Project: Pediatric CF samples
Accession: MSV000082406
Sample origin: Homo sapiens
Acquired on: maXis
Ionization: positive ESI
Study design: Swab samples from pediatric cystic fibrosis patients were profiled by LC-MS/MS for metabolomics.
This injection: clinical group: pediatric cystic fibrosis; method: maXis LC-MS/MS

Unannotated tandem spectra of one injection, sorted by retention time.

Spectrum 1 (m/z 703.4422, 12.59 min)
(701.496, 14)
(701.406, 39)
(700.570, 16)
(687.448, 16)
(686.439, 42)
(685.437, 100)
(663.453, 19)
(639.493, 22)
(607.398, 10)
(563.372, 9)
(551.322, 16)
(389.227, 8)
(387.244, 12)
(365.135, 52)
(309.272, 12)
(307.264, 15)
(289.245, 8)
(233.169, 9)

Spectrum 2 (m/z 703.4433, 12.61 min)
(701.538, 7)
(701.396, 13)
(687.434, 11)
(686.437, 47)
(685.435, 100)
(663.467, 8)
(639.507, 16)
(621.412, 9)
(607.389, 15)
(495.327, 6)
(495.263, 16)
(438.278, 7)
(389.237, 11)
(365.132, 43)
(308.264, 8)
(307.262, 19)
(175.138, 6)
(117.086, 13)

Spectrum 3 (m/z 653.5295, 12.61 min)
(653.529, 41)
(339.106, 4)
(338.105, 17)
(337.102, 100)
(337.063, 3)
(283.260, 3)

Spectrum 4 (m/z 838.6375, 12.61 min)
(838.633, 100)
(835.673, 5)
(834.701, 5)
(621.401, 7)
(468.304, 6)
(467.817, 6)
(409.273, 6)
(311.292, 6)
(302.202, 5)
(269.249, 6)
(262.246, 5)
(255.231, 7)
(180.104, 5)
(178.124, 7)
(177.110, 11)
(176.121, 5)
(175.122, 5)
(173.074, 7)

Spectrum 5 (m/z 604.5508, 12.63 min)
(443.178, 4)
(366.146, 11)
(365.130, 7)
(283.262, 10)
(262.259, 4)
(256.231, 11)
(255.229, 100)
(234.067, 7)
(234.029, 4)
(195.137, 7)
(188.159, 6)
(173.130, 6)
(150.061, 4)
(145.096, 5)
(133.084, 5)
(122.064, 5)
(112.116, 7)
(105.066, 4)

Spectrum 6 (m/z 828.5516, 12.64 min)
(825.613, 10)
(685.443, 7)
(649.519, 7)
(485.383, 7)
(365.129, 7)
(270.246, 7)
(259.184, 6)
(216.191, 7)
(185.119, 7)
(166.093, 100)
(165.110, 82)
(164.119, 25)
(162.101, 8)
(153.129, 6)
(149.085, 8)
(145.098, 12)
(135.116, 7)
(124.083, 29)

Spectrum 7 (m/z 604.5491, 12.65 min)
(585.415, 3)
(395.357, 4)
(366.138, 9)
(365.135, 11)
(321.202, 5)
(319.185, 4)
(315.098, 6)
(309.267, 4)
(284.264, 8)
(257.234, 6)
(256.233, 16)
(255.229, 100)
(227.170, 3)
(134.099, 4)
(125.130, 4)
(95.083, 3)

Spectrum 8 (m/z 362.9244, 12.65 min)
(361.172, 5)
(307.117, 4)
(278.132, 7)
(243.098, 5)
(164.069, 10)
(163.073, 23)
(158.959, 5)
(109.063, 4)
(106.029, 6)
(105.029, 100)
(90.972, 9)

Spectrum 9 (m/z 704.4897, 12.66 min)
(702.428, 7)
(701.408, 6)
(686.435, 6)
(685.438, 21)
(663.454, 48)
(640.526, 4)
(639.499, 8)
(607.392, 20)
(563.380, 7)
(551.329, 6)
(466.301, 4)
(366.140, 12)
(365.134, 100)
(307.261, 6)
(233.169, 8)
(226.947, 4)
(145.096, 5)
(117.091, 5)

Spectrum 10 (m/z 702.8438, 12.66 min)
(700.597, 17)
(700.552, 14)
(699.565, 15)
(686.444, 39)
(685.432, 78)
(679.460, 18)
(639.497, 13)
(621.416, 15)
(503.323, 25)
(365.134, 100)
(308.266, 18)
(307.260, 61)
(233.171, 38)
(226.948, 16)
(211.164, 14)
(175.130, 29)
(117.091, 22)
(115.075, 14)

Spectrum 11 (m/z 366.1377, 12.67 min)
(364.364, 100)
(243.098, 100)

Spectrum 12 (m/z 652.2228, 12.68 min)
(339.109, 4)
(338.104, 19)
(337.103, 100)
(255.228, 6)

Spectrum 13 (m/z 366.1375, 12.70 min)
(324.142, 34)
(255.139, 54)
(231.060, 48)
(229.037, 45)
(228.999, 44)
(184.886, 37)
(163.062, 40)
(162.971, 58)
(153.089, 49)
(109.097, 57)
(105.028, 100)
(104.003, 58)

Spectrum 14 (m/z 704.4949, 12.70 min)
(702.565, 5)
(686.431, 6)
(685.432, 10)
(663.455, 20)
(621.421, 4)
(607.390, 10)
(563.372, 4)
(437.271, 4)
(389.253, 7)
(380.246, 6)
(366.138, 17)
(365.134, 100)
(307.261, 5)
(234.175, 4)
(233.173, 5)
(175.129, 5)
(157.121, 9)
(117.086, 6)

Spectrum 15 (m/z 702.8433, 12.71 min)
(700.598, 27)
(685.433, 20)
(677.447, 25)
(619.407, 16)
(505.336, 17)
(503.312, 28)
(447.300, 24)
(438.294, 19)
(389.249, 17)
(365.138, 77)
(362.924, 18)
(307.260, 100)
(244.164, 18)
(233.173, 31)
(226.943, 16)
(175.129, 25)
(117.086, 50)
(115.072, 29)

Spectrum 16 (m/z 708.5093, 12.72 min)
(706.563, 6)
(706.482, 10)
(706.146, 12)
(705.562, 10)
(705.478, 5)
(664.453, 7)
(663.451, 18)
(608.392, 9)
(607.388, 23)
(552.330, 8)
(551.326, 26)
(496.270, 5)
(495.262, 17)
(439.204, 4)
(367.138, 4)
(366.135, 24)
(365.135, 100)
(255.232, 4)

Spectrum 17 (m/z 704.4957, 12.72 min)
(702.535, 6)
(701.615, 8)
(701.413, 5)
(685.426, 10)
(663.453, 22)
(621.412, 6)
(607.385, 6)
(563.370, 5)
(503.318, 7)
(447.293, 8)
(366.136, 7)
(365.134, 100)
(308.268, 6)
(226.951, 7)
(175.134, 8)
(158.961, 5)
(117.087, 6)
(115.076, 6)

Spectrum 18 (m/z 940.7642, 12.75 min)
(940.763, 54)
(938.981, 8)
(938.708, 7)
(938.646, 10)
(737.390, 8)
(595.479, 14)
(395.367, 7)
(351.221, 8)
(333.200, 7)
(284.278, 13)
(283.261, 100)
(246.225, 7)
(226.944, 9)
(207.101, 10)
(163.072, 13)
(159.110, 7)
(151.109, 7)
(147.048, 12)

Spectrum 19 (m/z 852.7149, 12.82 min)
(852.720, 30)
(850.679, 11)
(849.706, 13)
(849.639, 11)
(785.608, 9)
(581.450, 15)
(540.445, 14)
(539.439, 35)
(414.374, 9)
(370.256, 9)
(339.105, 9)
(338.101, 25)
(337.103, 74)
(284.268, 27)
(283.262, 100)
(227.137, 12)
(221.143, 12)
(161.136, 10)

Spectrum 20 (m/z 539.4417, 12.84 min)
(539.444, 39)
(335.291, 6)
(327.001, 5)
(286.970, 5)
(267.158, 8)
(239.979, 6)
(229.204, 5)
(228.136, 13)
(227.139, 100)
(158.962, 5)
(158.912, 5)
(149.126, 7)
(139.106, 5)
(135.114, 4)
(121.100, 7)
(112.077, 7)
(104.004, 7)
(93.062, 5)

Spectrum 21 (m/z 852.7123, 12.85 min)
(852.714, 33)
(850.689, 11)
(849.681, 20)
(849.629, 8)
(747.035, 8)
(541.427, 8)
(540.445, 21)
(539.437, 46)
(511.424, 9)
(338.109, 20)
(337.101, 97)
(327.286, 13)
(284.265, 23)
(283.262, 100)
(226.945, 13)
(127.145, 8)
(121.100, 8)
(108.085, 8)

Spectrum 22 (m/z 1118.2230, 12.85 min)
(1116.406, 8)
(1116.312, 8)
(1116.248, 24)
(1115.743, 61)
(1115.238, 99)
(1115.137, 10)
(1114.752, 100)
(1114.248, 68)
(1113.789, 14)
(901.046, 9)
(557.405, 14)
(513.385, 10)
(466.310, 8)
(386.882, 7)
(364.173, 12)
(332.168, 6)
(294.132, 7)
(117.064, 8)

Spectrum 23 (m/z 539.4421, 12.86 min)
(539.444, 47)
(335.290, 5)
(327.210, 4)
(247.251, 3)
(229.141, 3)
(228.139, 13)
(227.137, 100)
(226.946, 3)
(200.948, 3)
(158.961, 7)

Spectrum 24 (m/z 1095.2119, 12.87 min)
(1095.207, 59)
(1093.241, 100)
(1092.741, 92)
(1092.228, 58)
(1091.751, 10)
(1091.252, 39)
(1090.753, 42)
(1090.255, 20)
(869.064, 10)
(689.513, 10)
(558.423, 14)
(557.423, 15)
(447.214, 10)
(429.378, 14)
(287.687, 9)
(227.949, 11)
(207.105, 8)
(133.085, 12)

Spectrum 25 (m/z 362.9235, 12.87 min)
(361.133, 5)
(345.146, 4)
(320.135, 3)
(307.164, 5)
(295.090, 4)
(268.291, 4)
(263.128, 4)
(261.119, 3)
(243.094, 15)
(227.063, 4)
(226.957, 6)
(165.080, 6)
(164.073, 11)
(163.071, 100)
(161.014, 4)
(151.107, 4)
(105.028, 46)
(90.975, 5)

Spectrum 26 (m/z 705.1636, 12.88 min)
(621.422, 7)
(563.373, 8)
(505.333, 11)
(496.328, 7)
(447.290, 12)
(409.766, 6)
(409.261, 7)
(366.141, 17)
(365.134, 100)
(302.204, 8)
(291.216, 7)
(273.181, 6)
(233.174, 16)
(215.141, 5)
(197.114, 6)
(175.127, 8)
(157.121, 8)
(117.086, 9)

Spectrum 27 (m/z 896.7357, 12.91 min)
(896.742, 49)
(894.701, 6)
(894.650, 6)
(893.707, 6)
(892.716, 8)
(415.343, 7)
(389.264, 5)
(365.136, 6)
(337.099, 7)
(327.284, 5)
(285.268, 6)
(284.265, 24)
(283.262, 100)
(251.133, 5)
(134.106, 5)
(133.081, 13)
(117.090, 6)
(115.069, 6)

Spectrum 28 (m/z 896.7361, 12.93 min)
(896.743, 32)
(893.638, 5)
(838.635, 8)
(641.935, 5)
(556.436, 6)
(503.325, 4)
(502.390, 4)
(400.260, 5)
(371.323, 7)
(337.100, 5)
(327.290, 6)
(322.199, 4)
(284.267, 23)
(284.088, 5)
(283.260, 100)
(175.128, 4)
(117.123, 4)
(99.114, 5)

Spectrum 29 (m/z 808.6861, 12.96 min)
(806.607, 6)
(767.165, 5)
(445.126, 5)
(337.099, 5)
(325.317, 4)
(315.289, 7)
(284.261, 12)
(284.225, 4)
(283.262, 100)
(250.150, 5)
(210.154, 4)
(209.113, 4)
(208.100, 5)
(184.882, 5)
(171.139, 5)
(147.044, 9)
(135.066, 6)
(134.081, 5)

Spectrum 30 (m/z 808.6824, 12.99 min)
(808.684, 10)
(806.662, 5)
(747.483, 7)
(739.601, 5)
(679.437, 5)
(523.369, 5)
(520.816, 7)
(499.356, 6)
(378.337, 7)
(284.260, 17)
(283.260, 100)
(283.162, 6)
(226.950, 5)
(200.160, 5)
(195.130, 5)
(149.092, 5)
(135.119, 6)
(133.086, 6)
